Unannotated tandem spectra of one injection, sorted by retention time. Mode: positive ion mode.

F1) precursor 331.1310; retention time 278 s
331.134 800
301.064 27
275.060 999
231.082 418
227.045 90
181.117 68
175.013 720
101.048 43
83.081 105

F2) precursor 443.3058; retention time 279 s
443.299 999
425.730 36
421.511 39
393.008 43
343.880 31
329.116 30
275.107 42
242.982 37
233.140 35
214.968 84
196.959 90
133.086 62
129.056 39
117.113 52
92.934 28

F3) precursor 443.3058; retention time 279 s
434.846 353
434.212 841
425.346 70
411.226 29
387.230 25
385.155 999
117.082 851

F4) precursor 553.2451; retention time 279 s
553.239 292
547.151 82
544.862 273
544.158 93
543.001 53
541.645 46
537.994 35
536.291 70
535.354 152
534.474 50
516.841 41
509.321 57
503.753 35
502.906 154
500.311 42
497.226 63
495.162 999
493.306 71
491.931 50
491.179 135
487.395 84
486.464 184
484.831 219
481.951 64
481.227 88
480.517 223
479.288 42
476.123 81
474.768 88
471.324 37
432.848 40
387.208 48
351.246 37
350.029 37
306.990 43
236.791 40

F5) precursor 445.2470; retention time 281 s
439.705 742
436.531 860
429.251 762
428.405 999
427.291 905
408.830 61
387.191 795
386.081 77
385.287 181
345.119 322
221.003 174
137.011 278
123.069 57
117.147 463

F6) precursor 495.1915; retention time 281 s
495.193 661
439.129 961
383.067 48
369.184 160
313.121 83
283.110 21
245.094 84
195.042 999
189.031 25
181.026 33
165.031 95

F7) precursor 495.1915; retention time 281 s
439.106 523
433.914 999
428.239 90
195.057 28

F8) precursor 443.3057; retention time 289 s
425.311 45
385.266 830
383.794 47
117.072 999

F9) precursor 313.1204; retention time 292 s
304.205 23
295.080 212
285.103 25
283.109 34
281.159 27
277.207 32
271.106 38
267.209 61
257.041 999
253.203 24
231.006 45
226.985 92
174.971 296
138.064 202
83.007 592

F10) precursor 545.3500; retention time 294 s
265.165 33
243.151 20
221.139 112
219.123 26
199.125 81
178.116 35
177.112 446
175.097 64
168.107 45
155.099 112
147.065 56
146.094 90
134.090 62
133.086 999
131.071 90
124.081 164
117.091 50
113.059 24
104.042 27
103.075 31
103.039 337
102.068 245

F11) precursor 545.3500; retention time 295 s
495.272 203
491.120 20
488.169 959
482.443 82
478.388 999
472.724 55
444.902 35

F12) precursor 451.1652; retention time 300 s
451.170 39
433.734 22
433.108 519
395.111 999
394.349 91
387.165 642
358.250 47
331.165 53

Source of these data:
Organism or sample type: Homo sapiens
Mass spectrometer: LTQ Velos ETD
Run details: clinical group: reference population (no known metabolic disease); material: cerebrospinal fluid; method: lipidomics LC-MS/MS positive mode
Study: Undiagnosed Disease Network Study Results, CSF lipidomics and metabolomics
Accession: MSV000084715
